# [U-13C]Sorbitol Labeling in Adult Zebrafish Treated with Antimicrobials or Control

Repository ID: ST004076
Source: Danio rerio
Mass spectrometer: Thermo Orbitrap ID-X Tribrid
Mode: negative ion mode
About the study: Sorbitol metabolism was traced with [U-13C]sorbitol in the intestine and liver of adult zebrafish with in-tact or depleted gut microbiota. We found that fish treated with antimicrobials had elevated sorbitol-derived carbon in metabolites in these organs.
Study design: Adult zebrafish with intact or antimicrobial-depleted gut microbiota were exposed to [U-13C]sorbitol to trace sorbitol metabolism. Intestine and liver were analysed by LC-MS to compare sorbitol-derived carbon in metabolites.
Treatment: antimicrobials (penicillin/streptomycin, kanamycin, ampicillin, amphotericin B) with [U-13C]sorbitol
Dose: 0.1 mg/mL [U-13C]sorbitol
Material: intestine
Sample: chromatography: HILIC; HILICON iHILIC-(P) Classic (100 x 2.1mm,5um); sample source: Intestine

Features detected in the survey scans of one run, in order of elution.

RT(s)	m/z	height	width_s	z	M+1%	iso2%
151	161.082	9.0e3	13	-	-	-
151	570.347	6.4e3	5	1	28	-
152	255.233	6.5e4	19	-	-	-
152	467.301	1.9e4	7	1	25	-
152	127.040	1.3e4	6	-	-	-
152	398.164	1.1e4	7	1	21	-
152	248.096	2.6e4	7	1	13	-
152	311.091	6.2e3	10	-	-	-
153	380.175	6.7e3	9	-	-	-
153	272.096	5.8e3	7	-	-	-
153	115.040	4.2e3	5	-	-	-
153	225.051	1.7e4	6	-	-	-
153	141.020	8.2e3	11	-	-	-
153	299.071	7.4e3	6	-	-	-
153	473.275	6.2e3	7	1	22	-
154	556.368	5.1e3	8	1	40	-
154	129.056	1.2e5	11	-	-	-
154	146.966	8.5e3	7	-	-	-
154	327.127	5.4e3	9	-	-	-
155	512.269	1.2e4	9	1	28	-
155	103.040	7.5e3	5	-	-	-
155	384.185	2.1e4	7	1	38	7
155	233.012	1.1e4	6	-	-	-
155	252.572	6.2e3	5	-	-	-
155	386.164	5.4e3	10	-	-	-
156	99.009	8.0e3	4	-	-	-
157	96.960	3.8e4	3	-	-	-
158	286.984	8.1e3	7	-	-	-
158	79.957	4.1e3	7	-	-	-
159	178.073	7.7e3	9	-	-	-
159	205.980	5.2e3	4	-	-	-
160	125.024	2.6e4	6	-	-	-
160	215.049	8.7e3	11	-	-	-
161	215.051	5.1e3	8	-	-	-
161	122.033	4.2e4	6	-	-	-
161	355.140	5.1e3	8	1	27	-
161	467.265	5.1e3	10	1	32	-
161	247.112	4.5e3	10	-	-	-
161	336.149	4.0e3	8	-	-	-
162	117.056	1.4e5	7	-	-	-
162	192.067	3.3e4	7	1	9	-
162	99.009	1.3e4	8	-	-	-
162	465.322	1.2e4	11	1	32	-
162	289.959	8.5e3	11	-	-	-
163	308.117	1.3e4	13	1	13	-
164	99.009	1.6e4	3	-	-	-
164	134.866	5.6e3	22	-	-	-
164	463.306	5.2e3	9	-	-	-
164	311.070	7.7e3	5	1	18	-
165	71.014	3.0e4	7	-	-	-
165	121.032	1.2e4	8	-	-	-
165	141.020	1.0e4	14	-	-	-
165	121.033	5.3e3	11	-	-	-
167	131.035	8.4e3	16	-	-	-
168	246.008	4.9e4	5	1	5	4
168	115.040	1.4e4	7	-	-	-
168	190.054	1.1e4	8	-	-	-
168	151.040	5.2e3	8	-	-	-
169	186.113	3.0e4	7	1	7	-
169	96.970	5.5e3	18	-	-	-
169	99.009	3.4e4	8	1	2	-
169	133.050	4.3e3	8	-	-	-
169	125.899	4.0e3	19	-	-	-
170	261.134	4.7e3	7	-	-	-
171	341.085	1.2e4	10	1	12	10
171	101.024	1.2e4	24	-	-	-
171	256.238	5.1e3	5	-	-	-
171	461.291	4.4e3	10	-	-	-
171	376.307	1.4e4	17	-	-	-
171	316.188	5.3e3	17	-	-	-
171	151.043	4.9e3	16	-	-	-
172	362.164	6.9e3	10	1	20	-
172	187.024	4.2e3	10	-	-	-
173	68.996	2.1e4	116	-	-	-
173	176.038	1.1e4	11	-	-	-
173	116.934	6.3e3	14	-	-	-
174	187.097	8.3e3	13	-	-	-
174	145.087	7.1e3	15	-	-	-
174	114.936	1.6e4	13	-	-	-
174	350.164	6.8e3	8	1	22	-
174	147.946	5.7e3	25	-	-	-
174	126.953	5.5e3	6	-	-	-
174	155.874	4.2e3	9	-	-	-
175	73.029	4.9e4	8	-	-	-
175	498.326	3.7e4	11	1	24	5
175	146.908	1.5e4	5	-	-	-
175	259.088	5.3e3	10	2	30	-
175	148.906	4.5e3	4	-	-	-
175	267.108	2.0e4	10	-	-	-
175	148.906	5.1e3	7	-	-	-
176	99.009	3.0e4	24	-	-	-
176	141.020	7.3e3	28	-	-	-
176	519.184	4.4e3	10	1	34	-
177	159.066	1.1e4	19	-	-	-
177	227.129	7.9e3	5	-	-	-
177	85.029	7.0e3	14	-	-	-
178	146.966	1.0e5	19	-	-	-
178	260.096	7.5e3	10	1	14	-
178	151.043	4.4e3	5	-	-	-
178	286.041	4.9e3	44	-	-	-
